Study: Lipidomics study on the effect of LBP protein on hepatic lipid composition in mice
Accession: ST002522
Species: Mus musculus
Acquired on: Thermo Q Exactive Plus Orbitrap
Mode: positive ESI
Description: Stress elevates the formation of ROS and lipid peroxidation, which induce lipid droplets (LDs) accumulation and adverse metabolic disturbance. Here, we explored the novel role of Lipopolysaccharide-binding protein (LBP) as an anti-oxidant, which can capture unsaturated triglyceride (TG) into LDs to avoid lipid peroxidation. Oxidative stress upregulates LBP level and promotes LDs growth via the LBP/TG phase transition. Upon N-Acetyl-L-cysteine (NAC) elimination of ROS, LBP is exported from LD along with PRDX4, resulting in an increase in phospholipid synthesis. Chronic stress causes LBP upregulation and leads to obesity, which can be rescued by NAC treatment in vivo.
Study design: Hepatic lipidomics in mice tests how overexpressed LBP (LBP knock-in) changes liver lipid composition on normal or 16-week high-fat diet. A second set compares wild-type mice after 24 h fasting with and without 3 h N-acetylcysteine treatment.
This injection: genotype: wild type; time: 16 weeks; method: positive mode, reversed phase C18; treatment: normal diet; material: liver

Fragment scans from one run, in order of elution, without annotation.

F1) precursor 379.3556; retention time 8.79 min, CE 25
379.356=100.0
164.921=1.8
323.294=1.4
311.126=1.4
156.011=0.8
110.921=0.8
207.263=0.8
211.912=0.8
162.001=0.8
112.935=0.8
79.954=0.7

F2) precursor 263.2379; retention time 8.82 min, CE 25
263.237=100.0
245.228=59.7
95.086=22.3
81.071=21.4
109.102=19.3
123.118=17.0
133.102=14.6
121.102=14.4
161.133=12.2
107.086=11.0
147.118=10.6
164.921=10.4
135.118=10.2
137.134=10.1
149.134=9.9
163.149=9.8
175.149=8.9
119.086=8.6
245.255=8.4
165.165=7.2
79.055=6.7
83.087=6.4

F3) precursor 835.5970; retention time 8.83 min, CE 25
184.074=100.0
185.078=30.9
186.079=18.9
86.097=6.9
835.605=6.6
125.001=3.2

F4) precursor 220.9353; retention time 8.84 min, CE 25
90.978=100.0
95.086=3.6
161.133=3.5
206.164=3.2
203.182=3.1
175.113=3.1

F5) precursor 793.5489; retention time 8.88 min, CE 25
666.486=100.0
725.559=87.6
542.492=84.1
184.074=74.4
624.509=45.1
86.097=22.8
146.982=15.7
170.059=11.4
610.490=10.6
185.078=7.5
623.507=5.2
734.478=5.0
588.509=3.2

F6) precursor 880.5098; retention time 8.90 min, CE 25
793.477=100.0
880.509=18.9
509.205=13.0
465.237=8.3

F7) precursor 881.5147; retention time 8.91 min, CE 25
794.481=100.0
881.514=26.0
793.479=13.5
579.538=9.4
509.206=8.3
510.208=7.4
465.237=6.2
286.992=5.9
607.567=5.8
466.240=3.9
651.537=3.3

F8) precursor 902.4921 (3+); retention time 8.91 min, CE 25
902.492=100.0
815.460=42.8
465.237=4.8
618.222=4.5
100.274=3.1
602.529=2.5
395.160=2.5
509.207=2.4
603.539=2.3
301.535=2.0
574.255=1.9
793.482=1.6
625.524=1.4
601.531=1.3
225.615=1.3

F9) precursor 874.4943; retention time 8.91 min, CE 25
367.196=100.0
787.461=33.3
223.974=9.1
503.189=7.3
477.231=6.9
575.503=4.1
601.523=3.5
874.495=3.3

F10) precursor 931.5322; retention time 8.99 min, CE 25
286.991=100.0
931.532=80.7
305.002=6.1
485.206=3.5

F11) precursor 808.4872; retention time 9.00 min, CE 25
184.074=100.0
808.481=28.5
185.078=6.2
86.097=5.4

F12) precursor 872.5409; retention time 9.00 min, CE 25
621.488=100.0
804.554=85.1
745.481=59.2
146.983=21.2
86.097=14.3
599.509=12.3
313.274=6.3
526.329=5.7

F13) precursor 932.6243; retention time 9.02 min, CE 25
627.538=100.0
341.306=45.0
286.991=19.1
203.180=5.3
95.086=4.7
119.086=3.6
81.071=3.3

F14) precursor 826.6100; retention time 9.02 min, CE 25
184.074=100.0
782.573=15.5
552.509=4.0

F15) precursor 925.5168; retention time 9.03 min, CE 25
925.517=100.0
298.993=37.3
343.196=34.6
341.306=19.6
477.231=8.2
479.188=6.9
399.224=6.8
316.995=6.4
325.003=3.9
361.207=3.6
639.287=3.4
627.539=3.3
781.476=3.2
585.216=3.1
567.209=3.0
497.199=2.7
659.253=2.5
361.274=2.4
326.004=2.2
621.279=2.2
805.539=2.1
683.492=2.1

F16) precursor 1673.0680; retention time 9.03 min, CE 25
184.074=100.0
786.508=24.1
645.488=20.4
185.078=14.9
743.465=9.7
783.576=9.4
784.580=8.6
283.020=7.9
909.549=6.3
164.009=6.3
186.078=5.4
782.574=4.5
86.097=3.9
623.508=3.6
785.583=3.5
649.520=3.4

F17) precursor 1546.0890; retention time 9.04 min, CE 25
184.074=100.0
782.572=27.1

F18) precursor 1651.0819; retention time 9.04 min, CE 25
623.506=100.0
624.509=19.5
313.275=3.2

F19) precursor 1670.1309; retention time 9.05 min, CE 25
184.074=100.0
782.572=17.2
86.097=3.6
783.576=3.3

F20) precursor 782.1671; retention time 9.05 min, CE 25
184.074=100.0
570.413=37.7
211.942=32.3
140.156=28.8
283.134=28.5

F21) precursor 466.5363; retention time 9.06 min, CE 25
466.537=100.0
301.541=1.4
116.629=1.3

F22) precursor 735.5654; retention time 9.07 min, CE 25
184.074=100.0
185.078=35.5
186.078=28.3
735.563=12.1
86.097=4.6
187.082=3.6

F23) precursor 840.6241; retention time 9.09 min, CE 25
184.074=100.0
782.572=16.3
86.097=5.2
526.331=3.6
146.982=3.1

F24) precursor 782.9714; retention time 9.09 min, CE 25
184.074=100.0
86.097=4.3

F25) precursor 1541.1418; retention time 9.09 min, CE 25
184.074=100.0
758.574=6.6
782.570=6.3
86.097=5.5
185.077=3.0

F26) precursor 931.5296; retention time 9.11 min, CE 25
286.991=100.0
931.532=83.9
654.556=4.9
305.001=4.5
653.552=4.2

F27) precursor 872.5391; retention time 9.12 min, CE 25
621.489=100.0
804.555=91.7
745.481=61.2
146.983=22.7
599.505=15.4
86.097=14.9
313.275=6.5
184.074=3.4
526.331=3.3

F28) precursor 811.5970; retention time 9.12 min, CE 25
184.074=100.0
185.078=33.0
186.078=23.1
811.602=6.8
86.097=5.9
125.001=3.0

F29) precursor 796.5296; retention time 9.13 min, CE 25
184.074=100.0
162.956=80.2
737.455=79.4
796.524=57.4
86.097=33.9
613.457=10.0
579.532=7.6
575.506=6.4
125.000=4.8
254.182=3.9
655.529=3.6
515.132=3.5
303.219=3.4
708.132=3.4
288.982=3.2

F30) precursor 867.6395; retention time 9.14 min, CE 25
184.074=100.0
808.589=18.1
86.097=5.2
834.499=3.1

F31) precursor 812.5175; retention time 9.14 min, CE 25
671.504=100.0
627.538=47.1
769.481=33.2
164.009=31.9
812.522=31.9
341.306=27.8
184.074=20.9
649.522=17.1
120.967=16.9
185.078=7.8
186.079=6.2
95.086=4.9
689.517=4.4
203.181=3.5
81.071=3.5
487.225=3.3
91.055=3.1
119.086=3.0

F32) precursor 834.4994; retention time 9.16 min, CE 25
184.074=100.0
834.502=49.5
207.999=38.8
649.519=13.7
120.967=6.5
86.097=5.5
627.539=4.7
552.250=3.9
167.981=3.8
487.226=3.3
341.307=3.2
373.212=3.2

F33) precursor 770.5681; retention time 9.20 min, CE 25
184.074=100.0
86.097=12.4
146.982=11.9
502.331=11.4
597.487=9.4
598.491=7.3
185.078=6.7
503.333=5.3
721.481=5.2
722.485=5.0
196.074=4.9
478.331=4.9
758.576=3.9
575.507=3.3
125.001=3.2

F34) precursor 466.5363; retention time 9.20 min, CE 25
466.537=100.0
226.832=4.0
301.556=2.2
195.497=1.2
301.517=1.2
83.329=1.2
116.630=1.1
120.567=1.1
333.593=1.1
80.226=1.0
114.958=1.0

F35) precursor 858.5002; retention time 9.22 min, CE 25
502.331=100.0
812.493=51.9
478.331=41.6
184.074=32.0
858.501=27.3
283.999=26.0
86.097=20.7
602.258=19.9
207.999=15.1
146.982=11.3
753.419=9.5
575.503=9.1
771.485=8.7
597.488=8.6
443.257=7.8
780.550=6.8
578.256=6.8
673.516=6.2
721.480=5.8
534.264=5.7
335.168=5.1
598.493=4.6

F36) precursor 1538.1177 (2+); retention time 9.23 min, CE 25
780.554=100.0
721.480=41.8
597.487=38.5
146.982=15.1
1538.119=14.3
86.097=9.4
575.505=6.6
198.090=3.8
772.588=3.5
86.725=3.2

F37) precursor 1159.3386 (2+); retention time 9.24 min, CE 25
780.554=100.0
597.488=52.1
721.481=48.1
146.982=27.8
781.558=21.6
86.097=12.3
575.506=11.7
722.484=9.1
598.491=9.0
1538.123=4.6
86.726=3.4

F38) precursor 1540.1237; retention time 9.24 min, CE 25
781.557=100.0
780.554=99.0
146.982=77.1
597.488=73.6
598.491=59.3
721.481=53.8
722.484=46.4
86.097=35.9
575.506=18.9
782.562=18.8
576.509=14.7
184.074=13.3
198.090=11.1
599.495=8.3
723.487=7.1
465.239=4.0
1540.116=3.8
86.726=3.6
86.837=3.5
773.592=3.4
772.589=3.1

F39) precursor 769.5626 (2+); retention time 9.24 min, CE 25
184.074=100.0
780.554=39.8
597.487=25.7
721.479=25.2
758.574=20.2
502.332=19.2
146.982=15.9
86.097=11.3
575.504=8.8
600.507=7.3
478.333=7.0
301.555=3.9
1036.781=3.7

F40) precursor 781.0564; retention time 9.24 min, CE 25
597.488=100.0
146.982=85.0
721.481=59.0
575.505=30.2
86.097=23.9
465.240=4.6

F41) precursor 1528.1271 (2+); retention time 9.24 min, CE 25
502.331=100.0
184.074=72.0
198.090=58.3
1148.840=44.3
780.550=43.6
478.331=39.6
86.097=35.2
1528.113=31.7
1148.350=26.4
1149.328=19.2
758.573=17.7
503.334=17.6
575.505=16.6
781.552=14.8
772.588=13.5
1020.722=13.5
721.479=12.4
1020.224=10.6
597.487=10.1
1036.782=8.4
759.576=6.7
104.108=6.5

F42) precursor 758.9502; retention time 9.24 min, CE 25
184.074=100.0
86.097=4.2

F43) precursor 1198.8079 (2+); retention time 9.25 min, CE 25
780.555=100.0
597.488=66.6
721.481=56.0
146.982=42.2
781.558=37.7
502.332=36.6
86.097=26.3
1616.056=22.4
575.505=21.1
598.492=19.2
184.074=18.4
722.485=18.1
858.497=15.4
478.331=14.2
812.491=12.3
1617.062=10.6
503.335=7.7
576.509=7.6
198.090=7.5
1198.810=7.0
782.561=6.6
602.252=6.2

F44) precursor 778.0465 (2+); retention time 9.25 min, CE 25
502.332=100.0
478.331=87.2
778.050=42.5
575.505=33.2
796.520=31.7
649.425=28.4
86.097=22.6
1052.761=21.6
503.335=16.3
1076.761=15.2
920.510=13.3
649.926=12.4
479.335=12.1
737.443=11.4
664.273=10.3
820.520=9.6
1053.768=8.6
637.425=8.3
521.304=8.2
797.520=7.8
576.509=7.7
362.177=7.6

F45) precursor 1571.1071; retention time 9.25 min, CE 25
184.074=100.0
758.573=16.8
86.097=6.0
780.555=4.4
759.576=4.3
146.982=3.8
597.487=3.8

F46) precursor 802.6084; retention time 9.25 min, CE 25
184.074=100.0
758.571=15.5
502.331=4.7
86.097=4.6

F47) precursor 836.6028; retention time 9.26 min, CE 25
184.074=100.0
651.537=71.0
207.999=13.4
185.077=11.7
262.052=7.2
86.097=6.2
341.306=5.3
95.086=4.5
186.079=4.0
222.090=3.8
81.071=3.7
91.055=3.6
125.001=3.1

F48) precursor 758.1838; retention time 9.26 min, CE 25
184.074=100.0

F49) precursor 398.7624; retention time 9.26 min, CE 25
337.206=100.0
319.196=92.9
86.098=23.2
360.223=6.7
313.207=6.6
163.016=6.1
125.001=5.3
327.691=3.7
331.216=3.7
97.031=3.6
355.216=3.5

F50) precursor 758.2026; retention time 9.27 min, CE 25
184.074=100.0
226.797=4.5

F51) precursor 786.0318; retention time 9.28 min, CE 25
184.074=100.0
185.077=13.1
86.097=4.6

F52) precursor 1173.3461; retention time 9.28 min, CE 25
146.982=100.0
780.554=93.0
597.488=78.1
721.481=52.1
781.557=47.6
806.570=41.0
86.097=40.2
623.503=37.2
598.491=36.1
722.484=23.6
807.573=23.3
747.496=22.9
575.506=21.3
624.508=17.4
748.502=11.5
601.524=9.8
576.510=8.8
184.074=6.1
782.554=5.5
465.240=5.4
198.089=5.1
602.530=4.3

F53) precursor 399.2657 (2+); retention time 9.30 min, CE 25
478.331=100.0
319.195=64.3
337.206=62.3
479.335=26.4
86.098=15.7
338.211=13.8
320.198=11.0
419.254=7.8
301.545=7.8
313.206=5.8
360.222=5.7
129.055=5.2
502.331=4.4
478.253=3.9
270.642=3.7
774.531=3.3
147.065=3.2
445.997=3.0

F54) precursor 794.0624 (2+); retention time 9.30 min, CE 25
146.982=100.0
780.554=87.5
806.570=85.9
597.488=74.7
623.504=74.6
747.496=55.7
721.481=55.3
86.097=37.6
781.556=30.2
807.574=27.4
624.508=20.4
575.504=17.5
598.492=17.1
722.484=16.4
601.522=16.0
184.074=15.3
748.499=14.1
576.508=5.7
652.531=4.5
502.330=4.2
465.239=4.2
602.522=4.1

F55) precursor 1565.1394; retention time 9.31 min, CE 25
780.554=100.0
806.570=96.7
146.982=78.1
597.488=65.7
623.504=62.0
721.481=49.5
747.495=46.6
86.097=38.3
781.558=20.9
807.573=19.9
575.505=14.2
601.521=13.0
598.491=12.3
198.090=12.1
624.505=11.3
722.483=9.4
748.501=8.4
1565.136=5.4
184.074=5.4
465.241=3.6
89.616=3.3
798.609=3.2

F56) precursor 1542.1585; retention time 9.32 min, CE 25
184.074=100.0
784.592=9.5
758.572=9.4
86.097=6.3
597.488=4.2
780.555=4.0
146.982=3.8
721.482=3.1

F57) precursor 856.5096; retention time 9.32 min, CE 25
769.478=100.0
673.521=18.2
856.504=17.6
485.206=13.2
146.982=8.5
797.511=7.7
465.238=6.0
502.330=4.2
142.949=3.4
86.098=3.4

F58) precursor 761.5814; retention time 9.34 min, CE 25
184.074=100.0
185.078=34.5
186.079=25.8
761.583=8.6
86.097=5.8
125.001=3.2
187.082=3.0

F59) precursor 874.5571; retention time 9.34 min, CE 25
806.570=100.0
623.504=68.8
747.497=51.7
146.982=36.9
601.522=17.7
86.097=12.5
502.330=3.1

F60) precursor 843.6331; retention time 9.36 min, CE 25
184.074=100.0
784.599=12.9
785.472=7.9
660.508=6.4
102.129=4.2
86.097=4.1
185.077=3.5
601.509=3.3

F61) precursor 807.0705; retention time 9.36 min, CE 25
623.503=100.0
146.982=71.0
747.495=57.9
601.521=25.8
86.097=22.3
184.074=15.8
465.239=3.9

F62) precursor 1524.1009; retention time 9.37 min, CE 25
184.074=100.0
784.473=64.6
86.097=4.0
146.982=3.3

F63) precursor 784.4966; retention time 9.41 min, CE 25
184.074=100.0
86.097=4.0
